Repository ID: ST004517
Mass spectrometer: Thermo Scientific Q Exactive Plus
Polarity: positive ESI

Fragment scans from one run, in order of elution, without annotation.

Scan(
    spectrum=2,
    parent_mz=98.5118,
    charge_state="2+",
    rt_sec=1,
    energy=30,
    Mz=[53.0392,55.0547,55.9350,56.9426,57.0339,57.4311,57.9354,69.0341,70.0655,71.0495,72.9375,77.2462,77.9992,78.2496,79.0543,79.2091,81.0701,87.0041,88.0045,90.9476,96.0092,96.1634,97.0094,98.5122,113.9635,115.9639,116.9948,131.9744],
    ab=[8,9,6,8,7,4,18,4,12,6,24,5,5,4,21,4,100,37,10,16,9,4,14,7,26,7,5,15]
)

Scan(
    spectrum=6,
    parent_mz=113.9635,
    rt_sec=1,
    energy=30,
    Mz=[66.1198,76.5165],
    ab=[100,83]
)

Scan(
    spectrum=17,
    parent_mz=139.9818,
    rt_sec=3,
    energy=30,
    Mz=[80.9454,111.9682,116.9661,139.9824],
    ab=[22,18,100,63]
)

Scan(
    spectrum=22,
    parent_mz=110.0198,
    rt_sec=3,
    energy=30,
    Mz=[50.8510,51.3987,61.3623,69.7147],
    ab=[41,41,40,100]
)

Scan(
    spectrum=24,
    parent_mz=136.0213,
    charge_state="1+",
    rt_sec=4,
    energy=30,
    Mz=[51.3715,51.5107,54.2506,56.3994,65.8315,70.5900,72.0987,73.4493,77.8031,78.1527,93.7445,97.4240,100.1805,136.0213],
    ab=[66,71,70,65,80,64,78,65,73,84,67,67,97,100]
)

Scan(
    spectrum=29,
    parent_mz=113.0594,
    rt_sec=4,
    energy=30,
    Mz=[52.5376,57.5159,59.5382,62.6189,70.3246,70.3280,71.3852,74.3722,80.4965,82.6195,84.3426],
    ab=[66,61,69,61,95,100,66,63,63,62,73]
)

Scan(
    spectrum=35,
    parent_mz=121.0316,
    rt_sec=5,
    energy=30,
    Mz=[51.0040,62.6837,69.0983],
    ab=[40,38,100]
)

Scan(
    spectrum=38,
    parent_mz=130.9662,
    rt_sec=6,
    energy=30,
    Mz=[74.2865,113.5696,113.9641],
    ab=[95,93,100]
)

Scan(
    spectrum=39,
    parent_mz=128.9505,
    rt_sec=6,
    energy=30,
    Mz=[50.7368,52.3366,56.6030,57.4907,60.7209,69.9810,82.3219,104.4638,107.7206],
    ab=[52,59,60,63,52,100,70,58,61]
)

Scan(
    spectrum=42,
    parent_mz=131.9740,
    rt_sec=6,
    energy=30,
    Mz=[61.2201,67.4450,67.7587,72.9377,99.6903,119.8376],
    ab=[79,72,74,100,78,70]
)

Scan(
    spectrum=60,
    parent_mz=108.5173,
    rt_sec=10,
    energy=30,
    Mz=[63.8147,64.7671,69.8258,97.9522],
    ab=[92,98,96,100]
)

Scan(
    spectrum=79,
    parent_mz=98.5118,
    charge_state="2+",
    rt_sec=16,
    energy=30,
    Mz=[55.0548,55.9351,56.0289,56.9428,57.9353,70.0069,70.0655,71.0495,72.9376,76.8579,79.0544,80.7383,81.0701,85.3421,87.0041,88.0042,90.9476,97.0094,98.5118,108.9584,113.9639,115.9643,116.9652,116.9727,116.9952,131.9740,174.4821,174.9359],
    ab=[18,7,6,14,17,9,18,12,34,5,24,6,100,5,38,13,15,14,11,8,30,10,9,9,7,19,5,5]
)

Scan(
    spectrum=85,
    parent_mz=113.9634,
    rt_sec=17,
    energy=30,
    Mz=[69.8202,70.8386,93.5480,97.4253,107.6432],
    ab=[100,43,41,68,44]
)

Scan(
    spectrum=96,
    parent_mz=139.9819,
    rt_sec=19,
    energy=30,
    Mz=[76.9207,80.9455,116.9657,139.9817],
    ab=[11,12,100,66]
)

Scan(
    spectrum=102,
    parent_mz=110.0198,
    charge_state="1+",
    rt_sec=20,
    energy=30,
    Mz=[62.5353,73.1914,77.9319,85.3586,98.3056],
    ab=[84,100,91,94,99]
)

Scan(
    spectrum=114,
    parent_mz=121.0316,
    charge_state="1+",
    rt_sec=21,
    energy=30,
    Mz=[50.9780,84.8782,109.8290],
    ab=[77,79,100]
)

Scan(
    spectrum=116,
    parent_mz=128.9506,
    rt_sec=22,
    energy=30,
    Mz=[66.4217,66.5305,69.0989,72.1565,73.9758,82.2926,87.2924,97.4234,100.6087],
    ab=[41,34,100,33,32,38,40,68,39]
)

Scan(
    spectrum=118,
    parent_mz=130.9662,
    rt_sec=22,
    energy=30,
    Mz=[54.6398,82.4389,94.2219,115.4630,127.3244],
    ab=[100,83,88,94,94]
)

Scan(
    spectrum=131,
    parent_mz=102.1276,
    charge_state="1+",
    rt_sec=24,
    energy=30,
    Mz=[51.5378,77.7090],
    ab=[96,100]
)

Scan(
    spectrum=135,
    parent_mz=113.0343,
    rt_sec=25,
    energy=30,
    Mz=[63.8498,69.0140,69.9985,99.3861],
    ab=[59,61,100,65]
)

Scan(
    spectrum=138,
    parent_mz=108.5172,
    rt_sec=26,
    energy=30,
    Mz=[71.3111,72.7346,73.0875,84.3181],
    ab=[92,88,77,100]
)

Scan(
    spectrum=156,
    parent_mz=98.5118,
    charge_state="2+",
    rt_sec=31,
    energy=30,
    Mz=[53.0391,54.9487,55.0549,56.9428,57.9354,66.3446,70.0655,71.0498,72.9376,76.9271,79.0545,81.0701,87.0041,88.0042,90.9476,92.1954,96.0094,97.0094,98.5120,113.9637,116.9657,116.9947,131.9741,154.9894,194.1452],
    ab=[7,4,15,10,24,5,11,11,34,5,25,100,38,14,15,5,6,8,11,29,7,7,17,5,6]
)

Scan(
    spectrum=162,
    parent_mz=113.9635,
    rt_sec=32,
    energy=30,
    Mz=[50.1845,52.5716,54.0368,98.8629],
    ab=[83,81,88,100]
)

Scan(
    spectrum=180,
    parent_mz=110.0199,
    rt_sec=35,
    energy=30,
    Mz=[59.3522,59.4087,71.0407,94.1944],
    ab=[77,100,85,87]
)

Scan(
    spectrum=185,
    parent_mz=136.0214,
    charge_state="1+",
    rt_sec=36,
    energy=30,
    Mz=[51.5647,72.7676,75.5119,111.0720,119.6560,121.1107,122.4144,128.7452,136.0216],
    ab=[41,42,39,41,39,45,38,39,100]
)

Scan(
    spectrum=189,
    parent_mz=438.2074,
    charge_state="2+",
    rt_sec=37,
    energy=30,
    Mz=[61.0290,69.7663,73.0290,84.0811,85.0286,91.0391,97.0285,110.0600,127.0391,273.1405,279.1394,288.1455,288.6462,297.1504,303.1505,306.1566,312.1579,321.1619,330.1665,339.1712,348.1769,402.1866,411.1928,420.1976,420.6992,429.2024,429.7043,438.2103],
    ab=[64,20,26,30,72,81,52,18,43,51,20,94,31,26,46,23,38,35,63,47,47,20,27,71,26,100,36,45]
)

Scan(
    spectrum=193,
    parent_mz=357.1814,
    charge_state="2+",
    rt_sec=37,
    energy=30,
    Mz=[61.0290,69.7158,82.0659,84.0810,85.0285,87.0553,88.0394,97.0285,110.0599,128.0707,270.6278,273.1390,279.1401,288.1449,288.6458,297.1520,303.1492,303.6512,306.1570,312.1562,321.1617,321.6624,330.1648,339.1707,339.6741,348.1769,348.6778,357.1839],
    ab=[14,14,11,57,14,17,16,14,20,12,16,49,19,100,27,42,43,13,18,29,50,15,48,85,14,58,23,37]
)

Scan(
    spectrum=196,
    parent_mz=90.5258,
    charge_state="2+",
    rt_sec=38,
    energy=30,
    Mz=[56.9654,60.0450,67.5104,74.9757,76.5155,79.0181,85.5205,88.0232,97.0284,100.0242,115.9641,118.0348],
    ab=[100,14,21,4,65,12,29,17,6,8,4,5]
)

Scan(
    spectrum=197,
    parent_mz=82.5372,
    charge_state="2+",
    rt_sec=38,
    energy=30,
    Mz=[62.0243,71.0295,71.5301,72.0282,80.0346,82.5372,100.0242,118.0347],
    ab=[9,100,15,6,10,20,15,5]
)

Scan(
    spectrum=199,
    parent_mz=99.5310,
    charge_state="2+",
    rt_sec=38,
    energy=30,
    Mz=[54.5941,55.0547,55.1859,56.0501,56.9654,58.9983,60.0451,63.1103,67.3646,72.0814,72.4950,76.5154,79.0547,81.0703,82.0140,82.0655,83.0857,85.5207,88.0230,97.0092,116.0021,118.0349,123.0407,135.0159,136.0455,141.0506],
    ab=[5,28,5,32,49,6,11,6,5,7,5,19,8,29,35,10,33,12,6,6,7,100,9,6,24,9]
)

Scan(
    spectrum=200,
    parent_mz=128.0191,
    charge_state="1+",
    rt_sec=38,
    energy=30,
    Mz=[62.0086,82.9173,100.0243,105.0031,128.0188],
    ab=[28,32,89,75,100]
)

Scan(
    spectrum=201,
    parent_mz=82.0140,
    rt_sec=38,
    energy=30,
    Mz=[56.9654,62.0243,71.0295,80.0346,82.0140],
    ab=[25,6,100,20,5]
)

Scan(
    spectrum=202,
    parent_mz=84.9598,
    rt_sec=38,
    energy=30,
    Mz=[56.9654,71.9523,84.9598],
    ab=[48,16,100]
)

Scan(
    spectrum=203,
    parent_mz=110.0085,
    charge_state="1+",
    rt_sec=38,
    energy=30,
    Mz=[66.8489,70.8522,72.5388,103.9012],
    ab=[87,100,96,95]
)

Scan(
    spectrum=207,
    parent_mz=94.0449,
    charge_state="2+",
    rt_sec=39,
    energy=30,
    Mz=[62.0243,71.0296,71.5301,72.0283,80.0347,80.5352,82.5373,100.0243],
    ab=[4,100,13,6,29,4,13,6]
)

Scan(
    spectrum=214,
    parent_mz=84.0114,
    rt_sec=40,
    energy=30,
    Mz=[56.9654,60.9582,63.0231,71.9523,72.0283,81.0333,84.0114],
    ab=[31,11,5,11,100,26,4]
)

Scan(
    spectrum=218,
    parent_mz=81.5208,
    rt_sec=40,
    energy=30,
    Mz=[56.9654,62.0243,71.0295,79.0181],
    ab=[100,3,48,5]
)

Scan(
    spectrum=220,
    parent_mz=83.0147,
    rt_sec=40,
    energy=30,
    Mz=[62.0243,71.0295,72.0283,80.0346,81.0332],
    ab=[5,100,19,24,4]
)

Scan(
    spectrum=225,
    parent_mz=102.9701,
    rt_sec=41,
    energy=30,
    Mz=[58.8371,70.0274,92.7014,99.2998],
    ab=[53,100,54,56]
)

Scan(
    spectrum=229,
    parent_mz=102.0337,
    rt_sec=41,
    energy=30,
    Mz=[66.7743,69.0163,69.9418,82.4857,97.4217,97.4276,98.1034],
    ab=[28,100,30,33,41,52,36]
)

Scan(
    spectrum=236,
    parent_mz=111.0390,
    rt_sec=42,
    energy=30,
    Mz=[54.1261,59.8051,59.8083,62.5253,75.0145,90.1084,94.3741,97.4236,97.4689],
    ab=[69,83,86,100,76,81,88,77,87]
)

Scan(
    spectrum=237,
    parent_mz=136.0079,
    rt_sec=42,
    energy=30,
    Mz=[56.0097,56.0502,70.9981,84.0809,84.9599,90.0629,128.0190],
    ab=[40,58,58,100,89,67,57]
)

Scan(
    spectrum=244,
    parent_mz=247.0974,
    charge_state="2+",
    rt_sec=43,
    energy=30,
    Mz=[69.0340,84.0810,97.0285,98.0964,101.0083,115.0390,119.0190,128.0706,130.0863,142.0864,143.0190,145.0346,155.0190,159.1129,161.0296,169.0347,172.0969,173.0296,185.0294,187.0452,189.1233,197.0295,199.5684,217.0870,241.1033,245.0508,257.0508,263.0612],
    ab=[15,100,24,25,7,12,18,35,50,28,11,8,8,23,9,16,9,9,11,15,72,8,16,18,21,33,11,26]
)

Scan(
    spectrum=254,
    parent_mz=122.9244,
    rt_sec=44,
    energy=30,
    Mz=[50.6097,52.9784,58.5199,69.1124,71.0145,79.9654,97.4236,117.5722],
    ab=[42,38,38,100,33,31,62,39]
)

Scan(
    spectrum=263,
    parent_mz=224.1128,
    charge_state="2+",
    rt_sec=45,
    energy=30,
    Mz=[62.0606,74.0605,84.0810,86.0602,97.0284,128.0705,130.0862,140.0706,158.0812,170.0811,188.0916,206.1023,224.1126],
    ab=[8,28,16,29,8,7,8,3,16,5,47,100,12]
)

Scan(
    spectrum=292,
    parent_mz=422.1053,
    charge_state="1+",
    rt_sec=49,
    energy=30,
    Mz=[84.0810,116.0705,422.1054],
    ab=[1,1,100]
)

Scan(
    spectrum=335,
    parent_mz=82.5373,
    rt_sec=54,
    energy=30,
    Mz=[55.0549,56.9654,62.0244,71.0296,72.0283,80.0347],
    ab=[7,7,5,100,6,32]
)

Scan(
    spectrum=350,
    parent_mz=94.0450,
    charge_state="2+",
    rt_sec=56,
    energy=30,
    Mz=[53.0392,56.9654,62.0244,67.0548,69.3326,71.0296,71.5303,72.0284,80.0347,80.5358,81.0335,82.5374,83.0379,83.5359,100.0243,105.0446],
    ab=[4,8,4,10,6,100,11,5,40,5,4,19,4,4,7,5]
)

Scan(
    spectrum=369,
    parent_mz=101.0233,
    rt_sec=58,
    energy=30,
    Mz=[51.8343,56.7575,62.8172,63.4553,69.8224,96.3977,97.4262],
    ab=[36,36,39,43,100,42,51]
)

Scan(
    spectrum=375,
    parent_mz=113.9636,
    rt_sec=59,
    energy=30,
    Mz=[69.9883,74.4538,94.3783,107.2462],
    ab=[100,43,46,45]
)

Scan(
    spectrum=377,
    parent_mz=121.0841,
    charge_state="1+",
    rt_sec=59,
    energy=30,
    Mz=[51.5198,59.3469,60.7201,65.0401,67.2812],
    ab=[97,86,93,100,89]
)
